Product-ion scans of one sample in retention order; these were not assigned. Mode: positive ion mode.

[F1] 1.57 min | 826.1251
118.0626 5; 144.0827 4; 145.9140 6; 159.0938 5; 163.0326 4; 188.0694 41; 200.0609 4; 203.0915 4; 205.0983 31; 237.0166 5;
245.9325 5; 267.9455 6; 269.9320 5; 289.9458 8; 293.0475 4; 373.9713 6; 411.9810 6; 417.8844 6; 477.9851 6; 518.0148 4;
531.6375 7; 540.0161 10; 558.0220 7; 622.0317 100; 623.0173 20; 662.0184 4; 724.3373 6; 735.1503 5

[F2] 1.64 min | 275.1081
83.0602 10; 120.0804 6; 129.1042 6; 151.0488 6; 154.9430 7; 173.0655 8; 174.0553 7; 191.0038 7; 206.9751 6; 213.0283 7;
228.9798 8; 231.0550 6; 233.0003 6; 243.1915 8; 250.9412 4; 252.0302 7; 252.9375 9; 257.0883 5; 259.1101 6; 270.8822 7;
272.8533 4; 275.1101 100

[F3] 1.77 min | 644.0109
168.0707 6; 199.0417 7; 204.0594 7; 239.0463 6; 274.9296 6; 275.0990 10; 327.1333 6; 366.0482 12; 367.2774 10; 403.4563 7;
409.0966 6; 423.5195 8; 429.0851 8; 480.0674 6; 488.1313 8; 494.1969 9; 496.1159 6; 496.8889 7; 511.5724 6; 519.6262 7;
551.2040 6; 562.2374 8; 565.9323 6; 572.9747 7; 631.2299 6; 641.0093 13; 642.2254 6; 644.0122 100

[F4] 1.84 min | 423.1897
97.0305 7; 130.9975 9; 144.0801 9; 154.0462 7; 156.0622 7; 194.0784 7; 203.0678 10; 206.0778 8; 208.0566 9; 219.1166 9;
248.9799 7; 261.1309 16; 275.0814 7; 311.2216 9; 313.9699 7; 318.1552 7; 320.0111 9; 323.1664 7; 339.1443 7; 339.2149 9;
365.0901 8; 366.1653 9; 366.9194 7; 387.1777 33; 405.1926 7; 406.1867 11; 421.1126 7; 423.1841 100

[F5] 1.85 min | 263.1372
81.0320 4; 86.0949 4; 116.0507 7; 116.0709 5; 130.0501 5; 132.0804 4; 132.0982 5; 137.0624 4; 148.0622 8; 153.1122 5;
160.0444 5; 163.0475 6; 195.0494 4; 225.1244 4; 237.8290 7; 249.0229 4; 251.0930 5; 261.1316 100; 263.1343 27

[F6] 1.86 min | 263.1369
86.0950 7; 87.0982 8; 132.0441 4; 132.0988 3; 144.0714 4; 198.1397 3; 198.7911 4; 220.1105 3; 231.2155 4; 244.1197 5;
261.1306 100; 263.1362 30

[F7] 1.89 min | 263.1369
261.1307 100; 263.1341 44

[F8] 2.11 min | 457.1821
139.0548 8; 140.0683 8; 173.0943 8; 176.0701 19; 186.0936 8; 186.1222 9; 204.0817 18; 208.0630 14; 232.0952 23; 238.0709 10;
278.0985 12; 280.1117 8; 292.0767 8; 295.1254 13; 298.1103 8; 322.0830 8; 331.9555 8; 341.1426 11; 373.1424 36; 385.1465 11;
403.1400 10; 421.1606 31; 422.1703 8; 439.0441 8; 439.1673 56; 440.1760 13; 450.7087 8; 457.1807 100

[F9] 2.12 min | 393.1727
84.0820 6; 109.0105 5; 119.0929 6; 164.1100 9; 179.0970 5; 187.0942 6; 230.1336 11; 231.1408 9; 233.1397 7; 248.1466 6;
250.1163 6; 258.1391 5; 276.0974 7; 283.1261 7; 283.9912 5; 285.9607 6; 288.1013 5; 301.0456 7; 305.1551 8; 307.1636 9;
309.0664 6; 309.1764 14; 320.9464 9; 355.1988 8; 373.1918 8; 391.1650 6; 391.2092 11; 393.1738 100

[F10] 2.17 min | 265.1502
86.0970 4; 103.0539 3; 118.0852 4; 119.0907 6; 120.0802 100; 121.0822 15; 158.0659 5; 187.1146 5; 188.1180 3; 191.1424 4;
219.1477 6; 229.1190 3; 265.1471 37

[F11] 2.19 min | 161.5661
91.0243 6; 97.9659 6; 98.9766 8; 112.9947 5; 113.0416 7; 115.0034 6; 116.9172 7; 119.0005 12; 120.0806 13; 121.0667 10;
124.9930 6; 126.0432 58; 135.0480 16; 136.0486 6; 137.0428 9; 139.0504 100; 145.0166 10; 148.0546 84; 159.0320 6

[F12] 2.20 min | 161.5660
100.0280 7; 100.9977 17; 113.0362 9; 117.0372 11; 119.0013 30; 120.0840 8; 124.9889 7; 126.0441 100; 130.0637 6; 136.0450 11;
139.0519 91; 141.0497 11; 143.0011 5; 145.0141 15; 147.8561 10; 147.9451 6; 147.9805 9; 148.0562 88; 152.0568 7; 155.0196 8

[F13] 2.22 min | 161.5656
75.0504 18; 98.9719 11; 100.0291 14; 112.0875 12; 113.0317 15; 117.0417 14; 126.0438 100; 137.9865 14; 139.0515 69; 143.0666 14;
145.0145 15; 148.0544 17

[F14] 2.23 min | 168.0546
84.9585 5; 102.9676 3; 107.0883 2; 110.0614 3; 114.9696 4; 115.0078 4; 121.0289 4; 124.0524 3; 125.0594 3; 125.9829 6;
126.0451 12; 132.9817 3; 133.0147 3; 135.0175 4; 139.0538 14; 143.9927 10; 148.0572 3; 149.0097 2; 150.9953 4; 163.0217 3;
168.0541 100

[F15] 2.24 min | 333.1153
84.0827 2; 95.0469 2; 130.0516 2; 130.0838 2; 144.0800 1; 145.0773 1; 147.0809 2; 169.1322 2; 173.0347 2; 195.0578 1;
200.9789 1; 216.1284 2; 227.1985 3; 234.0827 3; 245.1277 2; 251.0970 2; 254.0122 2; 258.1246 2; 275.1070 15; 276.0375 2;
276.1641 2; 291.1121 2; 296.1669 2; 302.9805 2; 318.1263 2; 331.1511 2; 331.2328 3; 333.1132 100

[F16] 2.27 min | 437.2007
89.0618 2; 93.0700 2; 102.0609 3; 120.0821 4; 162.0859 2; 186.0564 2; 189.1120 2; 200.0355 2; 207.0789 2; 210.1169 3;
220.9269 2; 236.0013 3; 254.0696 2; 261.0867 2; 281.1079 2; 295.1732 2; 305.1685 5; 327.0967 3; 347.0545 2; 349.1831 17;
366.1133 2; 372.6774 2; 388.7090 2; 391.1897 3; 404.0728 2; 435.1703 3; 435.1956 4; 437.1986 100

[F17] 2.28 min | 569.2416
97.0228 6; 138.9565 8; 149.0569 6; 165.0844 6; 173.0925 7; 194.1227 10; 199.0542 6; 202.0598 6; 215.0207 6; 227.1732 6;
242.1363 6; 245.0740 6; 264.1496 6; 305.0843 7; 323.1619 7; 332.1977 6; 365.1418 6; 383.1583 7; 407.1657 6; 409.0904 6;
425.9917 10; 437.2316 6; 438.1863 7; 456.4771 7; 542.0888 7; 566.2195 7; 567.2871 7; 569.2406 100

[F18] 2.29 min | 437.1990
82.9451 3; 85.0084 3; 102.0507 3; 132.0822 4; 138.0526 3; 145.0474 4; 157.0985 5; 170.0583 3; 186.0474 3; 209.8668 4;
215.0540 3; 217.1183 6; 239.0525 3; 246.9112 3; 282.1141 3; 305.1574 5; 315.6786 4; 333.1219 3; 349.1820 6; 350.8741 3;
377.2290 3; 402.2126 4; 417.1841 4; 418.1902 3; 419.2343 5; 424.1039 3; 435.1666 4; 437.1984 100

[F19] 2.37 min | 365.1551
305.1565 9; 363.1616 100; 365.1571 39

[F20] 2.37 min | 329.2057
89.0596 100; 90.0630 6; 107.0708 3; 133.0854 94; 134.0883 10; 177.1113 41; 178.1148 6; 221.1384 7; 239.1469 8; 283.1741 6;
327.1998 85; 329.2086 4

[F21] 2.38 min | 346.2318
89.0597 55; 90.0627 4; 133.0855 53; 134.0893 5; 177.1115 19; 178.1139 4; 183.0780 5; 221.1380 4; 239.1484 3; 283.1740 6;
327.2000 100; 328.2032 35; 329.2034 5; 344.2276 5

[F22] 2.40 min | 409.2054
120.0798 4; 126.0512 2; 128.1044 3; 164.1042 4; 187.8620 3; 194.1169 3; 212.1205 4; 230.1390 13; 231.1469 3; 233.0641 3;
245.1867 5; 248.1496 4; 261.1546 3; 321.1249 3; 323.1965 27; 324.1942 10; 351.0745 3; 353.2035 3; 365.1486 5; 371.2180 22;
372.2246 6; 389.2298 10; 390.2256 4; 391.1928 37; 392.1982 7; 407.1876 7; 407.2399 8; 409.2034 100

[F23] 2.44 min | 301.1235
86.0970 12; 100.0433 2; 100.0863 2; 116.9840 1; 129.1036 2; 130.0571 2; 141.1248 2; 143.1194 9; 156.0495 2; 157.1333 5;
171.1123 9; 185.1284 2; 196.0337 2; 203.1395 2; 211.0958 2; 231.1709 4; 234.1496 2; 239.1266 2; 249.0491 2; 253.1783 1;
255.1077 2; 269.1199 2; 274.1012 2; 288.1026 2; 298.8633 2; 299.0652 2; 299.1908 2; 301.1253 100

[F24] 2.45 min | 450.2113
151.0384 32; 152.0401 5; 195.0637 100; 196.0685 14; 204.0987 3; 279.1349 4; 391.1423 12; 392.1401 5; 450.2144 43

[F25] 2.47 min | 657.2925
125.0577 2; 128.0926 2; 157.1036 2; 169.1376 2; 171.0743 3; 171.1130 2; 213.0542 2; 213.1192 2; 251.1192 2; 286.1405 2;
340.6686 2; 353.2012 2; 370.9925 3; 393.2095 11; 397.1674 2; 413.1935 3; 436.0262 2; 459.7613 2; 465.2406 2; 492.2525 2;
496.2100 3; 503.2495 2; 525.2497 5; 526.2564 2; 590.3052 2; 654.9058 2; 655.1907 3; 657.2947 100

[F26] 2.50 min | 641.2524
89.0597 17; 133.0854 22; 156.0111 14; 177.1123 10; 271.0308 13; 371.2263 100; 372.2302 18

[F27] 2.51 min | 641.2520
89.0601 19; 133.0856 23; 156.0105 13; 177.1130 10; 271.0307 16; 371.2268 100; 372.2288 15

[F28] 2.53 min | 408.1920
349.1822 53; 350.1852 8; 408.1915 100

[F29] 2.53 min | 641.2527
89.0592 22; 133.0857 32; 134.0896 4; 156.0104 14; 177.1122 15; 221.1357 5; 271.0309 13; 371.2264 100; 372.2311 23; 373.2277 5

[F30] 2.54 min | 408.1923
349.1823 73; 350.1820 10; 408.1919 100

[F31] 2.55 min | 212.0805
84.0777 6; 102.9714 9; 110.0661 5; 113.0599 7; 120.0781 12; 128.0827 7; 129.1001 6; 139.0521 20; 140.0604 8; 146.0431 10;
148.0571 7; 148.9859 5; 149.0264 8; 150.9720 4; 155.0478 6; 159.0509 8; 161.0653 7; 165.0546 6; 166.0540 6; 183.0783 30;
190.0700 11; 207.0502 4; 212.0790 100

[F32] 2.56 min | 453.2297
120.0788 5; 129.1041 3; 136.0797 3; 142.1206 6; 184.0802 4; 196.0795 4; 203.0144 4; 213.1196 4; 220.0592 3; 225.0234 4;
238.1139 4; 244.0106 3; 245.0760 7; 251.1373 4; 274.1919 3; 276.1146 3; 281.1347 3; 286.0687 4; 335.1099 4; 341.2188 4;
343.9581 4; 409.1732 6; 435.2169 16; 439.1020 4; 445.7098 3; 451.2145 15; 451.2577 4; 453.2295 100

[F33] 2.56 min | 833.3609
126.0539 5; 144.0806 4; 187.1148 4; 191.1414 4; 200.1474 5; 271.0315 5; 303.0411 9; 315.0305 5; 315.1400 4; 322.1456 5;
327.0411 6; 327.1385 4; 419.2509 4; 506.1333 4; 519.9966 4; 543.6383 5; 556.5029 6; 623.0319 4; 630.3021 4; 643.3165 13;
643.5028 4; 672.1204 4; 673.7975 4; 735.1318 4; 749.9958 4; 830.4497 4; 831.2307 4; 833.3680 100

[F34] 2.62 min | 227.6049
89.0620 6; 99.0810 4; 132.0891 4; 139.0520 15; 143.0026 7; 145.0182 30; 148.0553 5; 149.0947 16; 152.0587 6; 161.0647 57;
163.0275 33; 167.1024 4; 174.0686 13; 181.0393 19; 183.0763 80; 184.0795 5; 185.0735 4; 189.0426 17; 191.1065 6; 205.0382 7;
205.0907 100; 206.0939 6; 207.0519 57; 208.0549 6; 209.0529 5; 209.1149 4; 215.0507 4; 225.0636 12

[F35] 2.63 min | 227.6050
85.9992 4; 89.0588 5; 119.0034 5; 139.0516 13; 145.0179 15; 148.0556 4; 157.0240 3; 160.0536 4; 161.0658 35; 163.0278 29;
174.0734 10; 181.0378 11; 183.0782 57; 189.0426 19; 191.1024 4; 191.8051 4; 196.0857 3; 205.0368 3; 205.0905 100; 206.0884 4;
207.0512 43; 225.0626 5

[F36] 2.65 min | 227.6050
85.0648 5; 87.0434 4; 89.0587 4; 91.0213 4; 97.0650 4; 113.0303 4; 126.0441 4; 139.0525 12; 145.0180 6; 148.0541 5;
152.0638 4; 155.0690 3; 158.9751 4; 161.0085 3; 161.0629 36; 163.0279 25; 180.0983 5; 181.0379 16; 182.0810 3; 183.0775 65;
189.0423 16; 190.1265 3; 191.9354 6; 205.0898 100; 206.0914 3; 207.0536 44; 209.1348 4; 225.0657 13

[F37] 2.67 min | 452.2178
393.2088 78; 394.2121 14; 452.2177 100

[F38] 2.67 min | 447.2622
87.0451 8; 89.0591 42; 103.0393 38; 133.0848 24; 143.1078 3; 147.0604 5; 158.1233 4; 165.1136 4; 175.0977 4; 177.1118 20;
191.0879 13; 207.1235 9; 217.0782 3; 219.1175 5; 235.1180 13; 250.0890 4; 253.1614 4; 265.1670 6; 279.1364 7; 323.1696 3;
347.1122 3; 393.2053 25; 411.2248 7; 429.2328 100; 430.2372 23; 431.2354 4; 432.2368 3; 447.2605 10

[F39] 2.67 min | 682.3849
89.0598 45; 133.0851 60; 177.1110 28; 178.1088 5; 187.1413 6; 194.7934 5; 204.0881 6; 213.1275 4; 221.1122 4; 221.1383 7;
244.1496 4; 265.1663 4; 440.9430 4; 459.2818 7; 503.3038 88; 504.3143 23; 505.3102 6; 519.1226 5; 525.2844 90; 526.2937 7;
569.3168 11; 583.2873 4; 663.2678 7; 674.4203 5; 679.2504 9; 679.3494 5; 680.2534 8; 682.3911 100

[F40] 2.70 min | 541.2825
120.0486 4; 147.0488 4; 189.0434 4; 203.1092 8; 207.0520 10; 228.1322 12; 233.0941 6; 247.8728 5; 249.1147 6; 277.0989 7;
299.1432 4; 334.0963 4; 341.2028 7; 347.1357 6; 358.2120 5; 366.1522 4; 371.0842 4; 451.5086 4; 489.1942 4; 497.2261 29;
498.2320 11; 500.1405 4; 503.2395 4; 523.2698 32; 538.2224 7; 539.2145 5; 539.2784 10; 541.2823 100

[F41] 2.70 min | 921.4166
144.0805 5; 223.1413 7; 237.0210 5; 251.0798 5; 325.0658 6; 377.1380 5; 399.0468 5; 417.1517 5; 465.2470 5; 471.0737 6;
481.1891 4; 485.2383 5; 525.2905 16; 528.2352 5; 572.8499 7; 572.8827 6; 591.0535 5; 632.3708 5; 707.2065 5; 742.3747 5;
762.6741 6; 766.7800 5; 784.4143 5; 789.9781 8; 917.4755 13; 917.5773 5; 919.3873 9; 921.4202 100

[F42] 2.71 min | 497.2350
495.2408 94; 497.2352 100

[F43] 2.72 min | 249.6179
139.0525 11; 145.0173 14; 161.0642 47; 162.0705 4; 163.0273 17; 174.0723 8; 181.0383 9; 183.0771 30; 189.0418 23; 196.0855 9;
205.0913 34; 207.0536 41; 218.0977 6; 225.0624 5; 227.1038 100; 233.0699 26

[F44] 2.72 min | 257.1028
89.0568 7; 90.9464 3; 104.1077 3; 116.9617 8; 135.0272 5; 138.0304 6; 147.0371 53; 148.0391 10; 152.9803 3; 160.0459 16;
161.0424 4; 172.0657 4; 176.9821 8; 177.9911 4; 178.9994 15; 180.0032 4; 182.0590 22; 183.0658 5; 189.0400 4; 204.0707 27;
205.0157 11; 205.0842 4; 226.0849 4; 231.0437 4; 235.0881 26; 249.0415 10; 250.0500 7; 257.1035 100

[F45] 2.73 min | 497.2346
437.2407 4; 495.2406 100; 497.2361 80

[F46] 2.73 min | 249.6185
117.0365 3; 124.9902 3; 126.0399 5; 139.0491 6; 145.0174 12; 161.0652 36; 163.0283 28; 174.0731 9; 181.0387 19; 183.0779 23;
189.0431 13; 196.0844 15; 205.0889 32; 207.0538 47; 208.0553 4; 218.0953 8; 225.0665 9; 227.1036 100; 228.1052 6; 233.0366 4;
233.0682 39

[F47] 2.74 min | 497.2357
437.2363 9; 495.2413 100; 497.2368 22

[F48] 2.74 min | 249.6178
120.0500 4; 139.0497 18; 143.0022 5; 145.0141 21; 160.0600 5; 161.0647 22; 163.0291 8; 174.0719 16; 181.0387 6; 183.0775 25;
184.0780 5; 189.0425 9; 196.0834 13; 199.1541 5; 205.0611 6; 205.0897 22; 207.0538 27; 218.1006 10; 227.0646 4; 227.1055 100;
233.0701 28

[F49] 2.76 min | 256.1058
115.0063 6; 123.1185 7; 124.0328 6; 126.0479 8; 134.9717 6; 137.0601 11; 146.0407 10; 147.0368 5; 156.0748 5; 159.9750 5;
160.0470 5; 161.0647 10; 168.0565 15; 182.0614 9; 183.0784 13; 196.0879 13; 203.0751 5; 204.0843 6; 205.0629 5; 205.0905 11;
225.0660 8; 227.1016 11; 231.0352 14; 234.0913 16; 235.0869 9; 239.1059 5; 251.0909 6; 256.1057 100

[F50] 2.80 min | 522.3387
89.0597 41; 133.0856 47; 177.1113 22; 221.1379 7; 265.1637 5; 271.1304 6; 309.1910 3; 503.3059 100; 504.3106 23; 505.3097 5;
520.3323 91; 522.3367 6

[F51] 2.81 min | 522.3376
89.0597 46; 133.0853 46; 134.0883 3; 177.1109 22; 221.1376 8; 265.1624 4; 271.1302 13; 309.1907 3; 459.2802 3; 503.3059 100;
504.3099 22; 505.3114 5; 520.3327 91; 522.3373 5

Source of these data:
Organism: Homo sapiens
MS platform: maXis
Study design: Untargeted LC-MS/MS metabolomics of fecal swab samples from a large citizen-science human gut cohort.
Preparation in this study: Dry fecal swabs extracted in 90% ethanol, resuspended in 50% methanol; reverse-phase C18 LC, positive electrospray, qTOF (maXis).
Material: feces
Extract: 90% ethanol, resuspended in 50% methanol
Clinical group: unhealthy (not otherwise specified)
Dataset: AmericanGut3K dataset
Accession: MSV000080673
